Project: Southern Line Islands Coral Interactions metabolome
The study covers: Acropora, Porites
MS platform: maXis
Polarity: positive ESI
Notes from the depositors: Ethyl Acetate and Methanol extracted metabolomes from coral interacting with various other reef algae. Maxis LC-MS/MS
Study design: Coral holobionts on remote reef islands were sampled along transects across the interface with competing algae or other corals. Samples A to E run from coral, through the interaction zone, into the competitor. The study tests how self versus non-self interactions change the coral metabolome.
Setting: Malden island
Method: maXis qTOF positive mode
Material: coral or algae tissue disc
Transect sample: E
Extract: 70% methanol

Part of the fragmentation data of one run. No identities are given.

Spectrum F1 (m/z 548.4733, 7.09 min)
108.085	50
149.024	72
153.088	50
236.155	47
237.054	67
269.212	46
270.314	999
271.317	313
277.143	77
291.231	76
292.247	69
293.180	83
301.136	78
347.890	50
353.040	49
396.206	50
405.038	58
545.390	47

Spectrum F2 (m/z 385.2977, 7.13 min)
107.061	869
135.115	999
147.116	777
151.148	759
173.019	833
181.051	833
183.105	740
197.008	722
200.992	796
207.185	925
209.990	907
211.131	888
212.122	814
270.312	814
287.305	740
301.069	777
318.914	907
361.363	981

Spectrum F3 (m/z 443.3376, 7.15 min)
109.101	440
116.050	398
121.073	406
131.001	474
132.915	406
155.079	423
162.142	423
221.155	449
223.137	432
244.994	406
247.124	372
307.118	406
377.263	398
394.330	457
399.230	406
401.293	415
427.277	432
443.332	999

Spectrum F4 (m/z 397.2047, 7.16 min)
51.979	181
105.072	263
107.085	256
108.089	195
119.087	547
121.065	270
124.083	178
133.063	267
135.081	999
136.080	178
149.099	185
151.112	245
157.050	188
171.120	334
207.100	178
220.209	206
223.131	203
286.307	391

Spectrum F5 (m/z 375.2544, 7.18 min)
116.069	127
119.086	356
123.079	138
132.005	127
154.935	121
183.115	130
185.014	119
187.022	133
193.958	130
201.128	127
241.159	133
249.115	124
253.063	124
261.118	138
303.162	119
331.157	119
331.229	147
375.250	999

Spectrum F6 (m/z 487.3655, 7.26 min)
121.102	271
127.086	238
153.088	228
176.991	490
235.137	218
251.085	238
255.132	233
290.089	267
293.145	247
303.162	233
318.950	223
365.295	233
413.166	238
420.223	223
424.268	252
429.301	252
447.289	344
487.365	999

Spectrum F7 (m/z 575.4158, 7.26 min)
146.984	271
164.922	271
177.114	335
224.156	292
286.315	505
293.170	600
298.980	239
301.218	234
305.212	330
309.200	298
347.152	255
372.071	244
387.695	260
409.469	271
435.291	239
487.349	260
573.272	441
575.414	999

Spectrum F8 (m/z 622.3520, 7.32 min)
123.048	78
175.128	69
288.911	65
293.170	133
294.175	98
296.329	68
299.163	64
349.178	589
350.184	181
351.212	101
385.273	70
387.295	68
405.314	69
509.257	198
510.051	78
619.440	445
620.444	155
622.349	999

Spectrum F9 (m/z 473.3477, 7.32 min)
112.997	130
135.085	133
143.089	154
146.111	125
176.104	120
191.095	154
202.125	120
207.065	133
215.127	122
244.911	122
261.169	125
321.197	122
354.020	125
368.421	133
389.029	140
471.236	127
471.318	127
473.347	999

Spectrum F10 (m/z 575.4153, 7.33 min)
90.876	180
180.056	184
181.088	191
249.184	162
250.058	173
293.165	169
305.242	184
307.189	264
309.180	224
335.186	176
349.179	180
349.284	165
358.170	169
383.116	184
388.256	202
514.289	239
573.205	169
575.415	999

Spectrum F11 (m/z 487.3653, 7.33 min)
95.085	108
137.101	111
169.083	106
176.104	122
187.023	111
225.083	111
240.125	111
249.112	146
263.122	111
286.308	115
307.042	111
367.193	113
415.313	134
419.024	122
419.175	108
423.178	118
485.299	295
487.361	999

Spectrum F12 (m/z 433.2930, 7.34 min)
99.052	305
161.125	292
164.980	298
182.121	363
207.091	435
207.994	344
211.062	305
224.066	370
251.114	305
258.135	298
276.129	305
321.119	292
335.186	266
348.269	279
430.323	629
431.251	376
431.327	999
433.296	940

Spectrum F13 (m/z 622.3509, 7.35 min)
115.947	231
185.084	222
193.086	218
233.157	222
293.173	659
293.202	227
297.241	423
323.219	340
341.291	231
349.176	999
350.180	284
365.161	218
379.202	231
405.202	222
510.272	227
619.439	624
620.413	227
620.449	319

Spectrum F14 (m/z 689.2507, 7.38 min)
226.139	290
271.157	281
317.211	252
349.183	999
361.179	352
365.155	500
366.151	338
377.175	228
522.301	243
541.237	252
571.226	447
591.369	271
602.232	461
604.233	290
630.242	357
631.228	266
658.216	300
689.251	523

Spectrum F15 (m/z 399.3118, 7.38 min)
101.060	197
107.086	122
109.102	130
121.017	120
161.034	138
171.116	117
174.092	125
175.012	133
176.019	112
188.124	138
203.958	151
232.086	117
247.986	128
267.131	144
285.108	146
325.262	117
327.189	130
399.307	999

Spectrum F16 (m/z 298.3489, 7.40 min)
98.976	226
119.091	335
121.095	198
139.004	212
140.968	217
145.053	226
151.090	203
159.126	236
164.975	221
167.048	245
167.109	207
171.069	269
194.905	221
232.113	198
245.912	259
254.192	198
263.109	245
298.350	999

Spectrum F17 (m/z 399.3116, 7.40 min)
103.057	119
109.062	114
133.069	114
135.083	117
137.096	119
140.112	119
167.037	128
181.048	117
183.081	117
217.199	117
221.109	114
263.155	119
283.061	117
285.111	193
286.313	195
290.218	117
352.203	117
399.309	999

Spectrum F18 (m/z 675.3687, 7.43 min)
311.251	63
319.206	65
335.222	83
349.116	65
349.175	999
350.181	336
351.181	160
361.205	70
367.229	65
375.251	63
388.245	103
389.245	67
393.283	63
402.254	70
407.227	69
408.329	65
531.771	66
673.439	96

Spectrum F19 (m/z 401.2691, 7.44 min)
109.099	203
121.067	184
163.152	155
195.105	145
204.959	187
211.148	142
218.073	151
224.059	142
290.210	226
302.216	142
311.311	145
316.098	145
317.139	145
325.157	171
340.225	145
340.365	155
399.262	226
399.307	999

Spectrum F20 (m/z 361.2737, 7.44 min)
105.069	361
109.103	705
117.069	344
121.099	327
177.127	386
185.092	327
189.132	395
202.071	361
213.091	327
240.915	311
267.961	294
301.093	411
313.199	311
324.024	327
341.791	327
342.240	294
349.834	445
361.270	999

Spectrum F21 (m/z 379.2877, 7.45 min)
105.071	474
109.101	999
119.084	491
123.046	533
125.057	423
131.088	754
133.100	711
134.101	500
143.087	762
151.011	449
161.132	406
163.151	415
175.146	669
176.100	423
227.178	406
235.090	423
287.238	770
315.302	525

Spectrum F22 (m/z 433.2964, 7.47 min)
111.043	651
121.100	757
126.044	651
151.033	727
192.117	711
197.204	802
247.158	863
248.983	620
268.202	681
287.090	802
290.133	727
293.140	999
319.234	666
331.263	757
335.259	832
353.859	787
356.345	681
388.247	666

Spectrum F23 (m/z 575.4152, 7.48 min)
109.101	232
151.075	210
195.144	219
221.123	210
235.054	210
265.144	219
294.167	219
302.220	219
312.267	281
321.018	210
329.215	210
349.161	210
376.325	205
385.308	201
414.854	201
421.227	210
426.176	201
575.409	999

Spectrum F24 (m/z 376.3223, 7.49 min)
103.057	569
109.106	999
110.008	645
115.015	683
117.078	594
119.087	721
131.082	658
143.087	645
144.098	746
151.080	607
175.152	961
190.166	645
206.115	607
228.157	721
257.053	733
262.161	848
263.100	733
291.164	721

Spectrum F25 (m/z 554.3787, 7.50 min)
147.114	176
151.031	176
182.070	197
251.086	200
266.260	183
286.307	299
287.318	320
289.165	172
290.210	243
302.716	165
308.205	218
361.176	165
362.334	169
367.360	165
432.333	183
551.347	232
551.865	179
554.372	999

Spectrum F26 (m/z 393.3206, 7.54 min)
107.086	247
121.098	229
131.086	225
137.050	188
142.157	206
149.022	325
153.055	197
179.106	183
181.085	229
235.133	183
236.157	220
262.176	999
276.192	215
331.187	225
331.230	188
390.290	197
390.369	188
391.274	225

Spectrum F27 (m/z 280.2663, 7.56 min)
96.994	246
97.997	291
105.073	291
109.062	388
109.101	999
110.054	350
119.087	388
133.101	306
137.098	283
146.099	313
150.108	432
153.993	276
159.100	380
163.114	313
213.094	291
222.006	358
224.133	336
275.081	268

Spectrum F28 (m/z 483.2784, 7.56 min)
109.066	676
153.095	617
193.122	779
201.127	632
206.899	617
234.066	646
244.257	617
245.063	691
262.109	646
282.100	999
302.209	617
384.863	925
399.239	764
405.130	676
423.186	705
443.520	661
481.264	676
483.278	999

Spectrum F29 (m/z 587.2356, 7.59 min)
119.048	407
123.037	427
192.183	475
255.129	601
279.083	553
287.313	999
307.232	504
312.144	475
320.217	407
333.294	504
351.277	446
374.305	524
375.302	456
419.326	475
441.335	427
501.425	437
549.351	407
550.383	417

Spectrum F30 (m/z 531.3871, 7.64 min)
123.045	270
181.077	298
183.134	204
207.076	213
241.039	208
283.127	204
286.308	312
293.103	208
305.193	213
321.154	294
333.207	227
343.225	232
349.176	208
397.153	232
439.233	218
528.344	237
529.181	265
531.382	999

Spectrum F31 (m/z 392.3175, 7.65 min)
164.100	308
165.057	243
171.030	308
175.108	210
178.118	243
184.078	201
189.037	197
219.189	238
221.079	193
232.146	201
262.177	637
276.194	999
281.249	201
285.176	321
303.188	284
309.856	230
332.212	230
389.251	201

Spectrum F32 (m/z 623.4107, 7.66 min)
109.027	302
183.065	316
250.108	302
253.148	431
281.129	302
290.228	331
295.114	316
302.875	302
307.157	331
319.235	309
320.195	323
383.232	309
392.274	331
393.307	345
410.226	309
475.887	309
540.852	359
623.402	999

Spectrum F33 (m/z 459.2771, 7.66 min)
57.007	681
123.117	529
132.079	576
147.075	623
157.083	646
170.123	552
207.002	529
207.088	552
229.223	776
283.262	623
321.243	576
342.182	540
398.281	564
401.273	740
429.762	529
457.289	588
457.323	976
459.279	999

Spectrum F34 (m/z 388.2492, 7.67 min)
93.068	158
111.043	180
148.114	357
149.097	367
149.118	158
154.938	158
168.117	155
176.107	752
177.111	234
194.116	234
227.031	158
251.101	164
258.926	158
261.137	297
276.121	999
333.211	161
341.179	420
388.246	904

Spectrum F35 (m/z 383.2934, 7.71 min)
109.064	509
111.079	441
131.001	470
141.129	421
149.094	558
151.147	450
163.104	529
167.105	999
173.136	470
176.108	960
201.164	441
206.046	656
217.159	470
230.023	833
251.164	441
279.153	509
312.334	529
341.173	441

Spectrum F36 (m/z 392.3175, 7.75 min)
134.097	177
137.096	233
153.070	164
164.076	167
196.205	157
203.120	210
215.066	144
218.144	164
237.170	157
238.822	197
262.178	999
263.180	416
264.183	233
276.198	210
303.198	252
322.182	170
344.210	170
376.760	154

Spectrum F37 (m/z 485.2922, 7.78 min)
104.116	510
125.161	521
164.914	489
181.047	478
185.073	510
195.147	521
213.928	531
219.133	468
220.118	510
221.129	478
240.122	478
341.185	574
350.195	489
358.125	521
428.834	489
445.130	510
455.248	510
485.287	999

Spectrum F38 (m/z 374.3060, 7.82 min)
95.085	745
99.993	567
105.067	716
109.110	701
132.047	671
136.119	596
159.118	612
163.086	999
182.997	716
185.041	716
222.914	745
257.831	641
309.204	686
311.195	582
314.187	626
329.204	641
346.866	552
357.210	641

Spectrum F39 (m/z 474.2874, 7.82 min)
174.125	872
181.122	840
194.980	682
201.012	714
202.130	856
238.140	777
256.153	729
274.764	698
286.180	809
290.207	777
353.196	904
362.160	967
371.812	745
374.200	777
401.309	714
414.284	698
471.315	793
474.281	999

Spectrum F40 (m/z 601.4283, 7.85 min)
167.106	567
176.114	925
181.120	999
225.173	604
262.245	555
262.915	679
263.125	592
272.108	777
277.148	555
323.181	703
331.251	567
365.236	938
372.377	592
387.229	592
391.226	592
408.840	567
557.756	604
599.370	666

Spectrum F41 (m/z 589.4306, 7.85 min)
106.075	295
111.081	402
222.116	283
249.888	302
252.984	333
269.093	302
305.247	333
333.174	295
334.280	346
338.254	295
342.123	289
343.273	383
353.174	289
376.143	302
414.283	283
479.327	333
587.380	446
589.425	999

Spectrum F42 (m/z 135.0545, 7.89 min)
106.065	543
119.054	391
120.081	999
121.091	467

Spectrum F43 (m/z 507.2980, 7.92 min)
149.090	288
162.058	282
165.090	319
196.149	331
232.133	300
239.094	325
240.924	313
249.149	785
282.010	276
313.221	282
335.197	288
364.249	276
375.147	288
447.266	478
449.287	313
451.231	374
504.339	509
505.334	999

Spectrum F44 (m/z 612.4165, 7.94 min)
153.095	166
185.101	137
186.120	155
215.141	318
244.248	157
247.202	143
254.141	146
281.212	135
295.124	152
296.178	140
332.143	137
333.276	266
336.251	143
353.193	146
450.218	192
609.268	478
610.270	200
612.413	999

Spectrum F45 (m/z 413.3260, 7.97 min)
109.100	136
110.104	155
135.051	245
147.083	122
153.056	122
172.070	131
177.130	133
179.143	158
189.094	144
253.177	128
255.126	152
298.127	122
313.211	177
329.038	158
330.130	128
331.223	128
393.312	155
413.323	999

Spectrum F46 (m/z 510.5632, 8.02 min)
113.091	231
121.113	253
135.083	240
135.122	222
140.152	222
152.158	244
179.069	236
193.089	323
213.024	257
213.082	236
237.216	236
253.145	262
333.283	262
341.277	218
347.170	222
370.214	222
420.390	218
510.561	999

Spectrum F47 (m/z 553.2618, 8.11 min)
123.046	160
171.105	183
186.085	166
223.057	160
253.130	163
253.212	153
277.158	166
281.102	200
339.137	153
384.968	173
389.233	166
418.303	213
419.225	160
441.309	206
478.809	166
551.269	220
551.351	296
553.258	999

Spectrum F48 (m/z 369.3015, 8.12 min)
114.092	799
125.096	716
128.041	816
137.094	749
145.127	849
159.118	766
165.129	783
167.104	932
177.122	916
191.037	733
195.113	849
205.068	916
257.110	733
281.058	833
335.135	833
337.193	982
346.240	749
349.176	999

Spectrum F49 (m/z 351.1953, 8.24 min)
99.065	438
105.073	469
107.085	469
111.043	510
123.086	418
123.116	418
125.019	428
135.090	459
155.106	479
175.072	652
182.040	469
189.048	479
204.106	581
216.112	489
218.115	469
224.964	571
257.074	999
349.180	479

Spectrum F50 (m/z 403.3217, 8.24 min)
123.041	999
147.124	647
151.073	705
154.052	676
163.150	632
187.012	691
197.157	793
201.134	779
203.069	647
215.027	823
223.088	676
223.152	647
316.198	779
346.244	661
347.178	661
348.213	691
385.238	647
401.244	734

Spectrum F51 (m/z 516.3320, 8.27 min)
106.050	111
147.118	109
167.070	133
186.087	120
202.086	182
207.068	114
213.079	159
248.129	405
257.717	120
266.139	146
291.745	109
316.102	116
362.235	111
373.311	120
422.809	107
456.308	506
513.301	131
516.330	999

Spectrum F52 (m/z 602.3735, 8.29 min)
92.985	224
211.071	202
262.246	245
263.254	215
279.063	207
289.137	198
292.153	314
293.209	224
350.896	202
353.193	220
389.185	215
414.015	202
486.294	202
533.397	198
542.337	310
542.394	198
600.214	224
602.366	999

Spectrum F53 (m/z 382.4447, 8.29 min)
99.059	736
109.101	806
112.985	684
113.062	631
123.119	666
137.056	789
137.097	789
147.114	841
157.068	999
224.206	631
238.250	736
239.123	684
252.130	719
268.121	701
270.047	806
307.164	736
315.186	631
326.199	631

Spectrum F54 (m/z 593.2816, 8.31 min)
137.093	98
235.151	86
247.208	93
250.174	88
262.147	100
293.146	108
342.870	100
359.252	83
381.197	84
445.865	84
492.338	108
525.488	93
526.931	96
533.259	105
590.235	81
591.256	208
591.367	263
593.273	999

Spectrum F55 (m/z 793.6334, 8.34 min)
136.072	222
149.064	238
179.119	210
206.143	286
221.178	818
231.167	214
236.180	226
250.178	999
251.175	197
261.105	185
264.127	189
266.173	765
270.322	205
344.191	197
362.305	210
369.146	189
408.310	379
553.248	234

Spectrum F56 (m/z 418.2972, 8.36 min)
50.913	405
110.064	314
131.047	286
149.027	307
165.142	280
188.026	293
275.164	321
279.127	328
288.133	286
304.147	307
306.170	280
319.224	328
329.205	286
355.257	398
361.224	286
361.281	447
375.125	461
418.295	999

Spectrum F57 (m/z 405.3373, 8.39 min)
108.042	679
109.056	339
125.090	339
145.998	401
164.101	333
166.117	321
179.071	487
180.106	401
241.073	438
250.174	999
250.225	407
279.221	444
281.209	327
318.240	339
342.661	327
395.315	321
403.204	321
403.327	500

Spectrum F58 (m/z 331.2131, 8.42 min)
97.065	386
98.976	394
100.074	394
105.077	438
109.100	377
111.066	456
122.098	430
135.113	412
137.133	359
176.108	359
218.111	386
224.140	386
240.918	412
247.086	438
250.212	491
263.102	386
279.215	377
331.208	999

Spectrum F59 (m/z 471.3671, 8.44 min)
106.015	109
125.018	104
160.028	129
175.090	107
185.130	129
189.124	104
199.053	140
203.177	124
221.158	117
230.070	119
302.157	155
305.238	122
331.218	137
347.252	117
373.230	134
391.088	119
393.074	109
471.363	999

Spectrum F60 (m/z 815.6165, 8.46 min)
122.072	63
206.155	59
221.172	135
250.178	133
349.143	61
373.165	60
405.182	86
407.188	84
408.314	89
411.209	65
430.292	999
431.295	292
432.302	105
433.267	74
479.242	67
484.133	65
516.325	123
806.594	66

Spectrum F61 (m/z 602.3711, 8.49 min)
178.100	111
218.153	90
246.146	154
256.131	95
269.150	86
274.142	183
284.293	89
292.153	325
293.154	87
310.162	99
327.244	75
335.222	108
430.222	67
486.288	80
490.243	77
542.347	217
543.363	77
602.363	999

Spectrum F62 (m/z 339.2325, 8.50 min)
93.079	295
121.100	258
124.121	283
131.083	295
140.055	352
153.070	327
197.128	358
224.235	270
255.046	264
265.150	264
287.170	251
291.161	283
295.196	547
306.318	396
313.203	465
324.336	999
331.214	408
337.171	258

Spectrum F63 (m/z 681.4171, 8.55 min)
165.087	167
239.173	160
240.912	170
251.176	222
262.112	184
289.211	160
294.138	157
295.158	218
297.172	194
305.179	167
347.166	661
379.931	167
424.349	181
441.300	184
487.260	174
519.528	198
679.452	436
681.418	999

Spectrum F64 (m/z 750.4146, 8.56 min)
139.035	145
172.930	139
226.951	195
262.925	142
276.201	164
293.186	145
300.894	145
319.259	142
361.148	198
361.273	284
363.273	147
364.179	184
570.829	178
619.357	153
709.379	999
710.380	584
711.387	559
712.372	300

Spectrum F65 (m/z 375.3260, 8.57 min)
123.041	230
176.066	225
203.009	230
221.043	277
237.103	267
243.123	230
259.089	230
275.216	241
289.174	251
305.252	241
307.153	230
317.129	256
319.187	246
322.239	241
329.179	251
346.774	272
351.176	319
375.323	999

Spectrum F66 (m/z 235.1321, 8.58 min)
105.067	485
116.065	999
117.925	178
133.021	326
135.055	396
158.932	386
166.076	307
183.145	178
187.876	336
187.927	445
189.171	445
191.891	406
197.895	287
213.114	287
217.075	386
218.073	366

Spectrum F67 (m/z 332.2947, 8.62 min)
108.087	690
109.101	508
124.084	944
133.103	617
139.105	672
147.013	472
147.119	854
148.108	708
163.112	745
177.127	745
180.096	999
185.047	672
213.981	581
240.261	581
245.113	763
245.974	726
322.254	726
329.028	563

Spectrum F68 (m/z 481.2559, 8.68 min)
179.141	270
189.135	253
231.040	292
251.101	253
265.092	258
267.096	286
312.668	270
313.337	286
331.111	298
335.226	286
376.158	348
382.407	258
425.180	376
443.251	286
478.295	320
479.277	354
479.324	303
481.250	999

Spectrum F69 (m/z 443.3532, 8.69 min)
112.120	274
119.087	347
123.041	360
123.084	280
131.086	274
167.068	292
171.100	299
181.157	378
189.113	286
207.002	292
237.115	317
310.887	311
323.219	402
341.233	286
357.239	335
389.288	329
441.356	999
443.353	627

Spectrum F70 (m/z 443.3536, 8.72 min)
109.103	145
123.116	155
152.085	158
155.975	145
164.087	204
167.030	139
177.090	139
191.177	139
193.078	135
243.086	204
275.124	142
322.168	171
332.869	139
335.237	168
425.387	142
441.350	963
441.834	152
443.349	999

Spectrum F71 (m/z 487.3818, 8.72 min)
113.066	424
181.080	434
199.149	490
253.142	471
256.268	443
260.167	443
267.222	434
305.081	434
307.143	434
307.223	434
317.207	528
403.301	443
405.186	434
427.998	443
438.266	443
471.335	434
483.047	481
485.377	999

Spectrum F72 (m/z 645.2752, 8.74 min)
108.085	118
137.140	118
147.063	116
181.082	109
226.950	134
275.114	111
321.177	107
353.193	113
367.141	129
403.331	129
472.272	189
474.281	111
487.458	107
532.295	120
613.239	162
627.250	122
643.452	109
645.268	999

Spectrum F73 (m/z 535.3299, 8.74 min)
151.151	611
168.147	588
175.151	588
205.145	600
231.061	600
235.124	658
269.133	611
285.130	564
335.179	611
343.217	693
348.272	611
435.342	623
475.304	576
477.305	752
532.447	576
533.363	976
533.418	999
535.326	999

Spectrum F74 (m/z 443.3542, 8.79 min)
107.055	315
165.090	251
167.042	278
194.055	262
215.091	256
218.044	288
222.127	240
230.203	235
232.148	224
237.992	235
248.157	240
289.167	224
289.218	240
311.156	272
341.151	235
387.357	230
422.228	299
441.357	999
